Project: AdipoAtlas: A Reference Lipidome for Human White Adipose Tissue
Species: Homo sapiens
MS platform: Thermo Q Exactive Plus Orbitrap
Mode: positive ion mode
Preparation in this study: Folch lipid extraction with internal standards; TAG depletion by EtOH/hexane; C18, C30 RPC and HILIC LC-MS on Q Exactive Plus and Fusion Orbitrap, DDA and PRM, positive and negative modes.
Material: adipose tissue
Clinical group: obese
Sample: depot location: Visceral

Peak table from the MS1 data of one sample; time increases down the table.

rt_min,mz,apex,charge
12.68,183.124,5.4e5,-
12.68,183.088,4.7e5,-
12.68,243.135,4.7e5,-
12.68,193.109,4.7e5,-
12.68,154.134,4.3e5,-
12.68,194.104,4.0e5,-
12.68,182.140,3.1e5,-
12.68,191.093,3.0e5,-
12.68,184.108,2.8e5,-
12.68,174.078,2.5e5,-
12.68,223.119,2.3e5,-
12.68,234.135,2.2e5,-
12.68,286.178,2.1e5,-
12.68,204.088,2.1e5,-
12.68,203.129,2.1e5,-
12.68,245.115,2.0e5,-
12.68,195.088,2.0e5,-
12.68,205.109,1.9e5,-
12.68,205.145,1.9e5,-
12.68,284.162,1.9e5,-
12.68,180.113,1.9e5,-
12.68,209.140,1.8e5,-
12.68,285.157,1.8e5,-
12.68,262.178,1.7e5,-
12.69,170.093,2.3e5,-
12.70,276.196,2.3e5,-
12.72,214.085,5.5e5,-
12.75,155.974,3.5e5,-
12.76,161.082,1.2e6,-
12.76,154.098,8.5e5,-
12.76,221.151,4.7e5,-
12.76,164.118,4.6e5,-
12.76,215.104,4.4e5,-
12.76,166.098,4.2e5,-
12.76,166.109,4.2e5,-
12.76,193.145,2.9e5,-
12.76,195.124,2.8e5,-
12.76,242.115,2.6e5,-
12.76,230.140,2.3e5,-
12.76,185.103,2.2e5,-
12.76,179.112,2.1e5,-
12.76,249.146,2.0e5,-
12.76,299.173,1.8e5,-
12.77,164.101,4.0e5,-
12.77,152.101,3.8e5,-
12.77,218.104,2.6e5,-
12.77,162.078,2.0e5,-
12.78,215.095,1.8e5,-
12.79,246.146,2.1e5,-
12.81,276.196,2.1e5,-
12.81,171.102,1.7e5,-
12.85,191.112,2.3e5,-
12.88,193.145,2.6e5,-
12.89,214.085,5.0e5,-
12.90,276.196,1.8e5,-
12.93,165.077,8.8e5,-
12.93,203.104,4.3e5,-
12.93,256.131,3.5e5,-
12.93,193.128,2.2e5,-
12.93,187.098,2.2e5,-
12.93,222.099,2.0e5,-
12.94,193.145,3.2e5,-
12.94,232.156,2.9e5,-
12.94,224.114,2.1e5,-
12.94,205.145,2.0e5,-
12.94,276.196,1.9e5,-
12.94,234.171,1.8e5,-
12.96,156.077,5.2e5,-
12.96,182.093,2.0e5,-
13.00,195.123,1.8e5,-
13.01,210.059,1.0e6,-
13.08,179.093,1.1e6,-
13.08,214.108,2.7e5,-
13.09,193.145,2.6e5,-
13.11,171.102,1.8e5,-
13.13,276.196,2.1e5,-
13.14,171.101,1.8e5,-
13.19,214.085,5.5e5,-
13.19,170.027,3.1e5,-
13.20,214.095,4.1e5,-
13.20,187.098,2.7e5,-
13.21,173.082,2.6e5,-
13.21,276.196,2.3e5,-
13.21,214.108,2.2e5,-
13.21,160.087,2.0e5,-
13.24,193.145,2.2e5,-
13.24,223.119,1.9e5,-
13.26,187.098,2.0e5,-
13.28,171.169,3.6e5,-
13.28,223.097,5.6e5,-
13.28,171.102,1.9e5,-
13.29,162.113,1.2e6,-
13.29,177.055,9.9e5,-
13.29,214.085,4.6e5,-
13.35,276.196,1.8e5,-
13.38,171.102,1.8e5,-
13.38,187.098,1.8e5,-
13.41,276.196,2.0e5,-
13.43,187.098,2.0e5,-
13.46,214.095,4.6e5,-
13.48,276.196,2.0e5,-
13.49,214.097,2.3e5,-
13.50,180.088,1.8e5,-
13.51,167.129,2.0e6,1
13.51,177.114,1.5e6,-
13.51,204.125,1.4e6,1
13.51,194.140,1.4e6,-
13.51,180.124,1.3e6,-
13.51,219.135,8.9e5,1
13.51,188.093,7.9e5,-
13.51,175.098,7.7e5,-
13.51,181.145,7.0e5,-
13.51,169.109,6.8e5,-
13.51,208.156,6.1e5,-
13.51,191.129,5.9e5,-
13.51,158.093,5.8e5,-
13.51,206.104,5.4e5,1
13.51,216.124,5.1e5,1
13.51,196.156,4.8e5,-
13.51,189.114,4.8e5,-
13.51,245.151,4.8e5,-
13.51,150.103,4.5e5,-
13.51,156.113,4.2e5,-
13.51,205.120,4.2e5,-
13.51,235.167,3.8e5,-
13.51,162.103,3.7e5,-
13.51,258.146,3.6e5,-
13.51,220.120,3.5e5,-
13.51,222.135,3.4e5,-
13.51,155.093,3.4e5,-
13.51,247.167,3.3e5,-
13.51,193.145,3.1e5,-
13.51,272.162,3.0e5,-
13.51,260.162,3.0e5,-
13.51,270.146,3.0e5,-
13.51,187.098,3.0e5,-
13.51,210.135,2.8e5,-
13.51,214.109,2.7e5,-
13.51,197.103,2.4e5,-
13.51,164.082,2.4e5,-
13.51,197.140,2.2e5,-
13.51,222.172,2.1e5,-
13.51,257.151,2.1e5,-
13.51,196.119,2.1e5,-
13.51,223.119,2.0e5,-
13.51,224.151,2.0e5,-
13.51,207.136,2.0e5,-
13.51,152.093,2.0e5,-
13.51,210.171,2.0e5,-
13.51,228.125,1.9e5,-
13.53,205.086,1.7e5,-
13.53,215.096,1.8e5,-
13.58,223.064,2.2e5,-
13.60,193.145,2.8e5,-
13.61,187.098,2.0e5,-
13.66,276.196,2.5e5,-
13.68,214.085,5.1e5,-
13.68,152.101,3.2e5,-
13.69,171.102,2.1e5,-
13.70,193.145,1.9e5,-
13.72,175.098,6.6e5,1
13.72,187.098,1.9e5,-
13.75,276.196,2.0e5,-
13.77,223.119,1.7e5,-
13.78,187.098,1.8e5,-
13.82,171.102,1.7e5,-
13.85,276.196,2.8e5,-
13.86,187.098,1.8e5,-
13.88,201.976,3.9e5,-
13.89,218.010,2.1e5,-
13.91,223.097,4.8e5,-
13.92,178.109,1.6e6,-
13.92,277.201,2.7e5,-
13.95,214.084,5.3e5,-
14.00,199.006,2.0e5,-
14.03,158.973,1.7e6,-
14.03,171.102,1.7e5,-
14.04,214.085,5.6e5,-
14.04,214.109,1.9e5,-
14.06,218.010,2.6e5,-
14.11,171.102,2.2e5,-
14.11,198.997,2.1e5,-
14.13,214.085,4.3e5,-
14.15,170.027,2.6e5,-
14.15,213.020,1.9e5,-
14.17,198.997,2.3e5,-
14.17,178.109,1.7e6,-
14.18,210.059,1.1e6,-
14.19,152.101,2.4e5,-
14.20,214.109,1.8e5,-
14.21,214.095,4.6e5,-
14.24,198.997,2.5e5,-
14.26,218.010,3.0e5,-
14.30,171.102,1.9e5,-
14.30,171.149,7.2e5,-
14.31,223.097,5.4e5,-
14.32,170.027,2.8e5,-
14.33,153.114,2.0e6,-
14.33,214.095,5.4e5,-
14.34,176.023,1.0e6,-
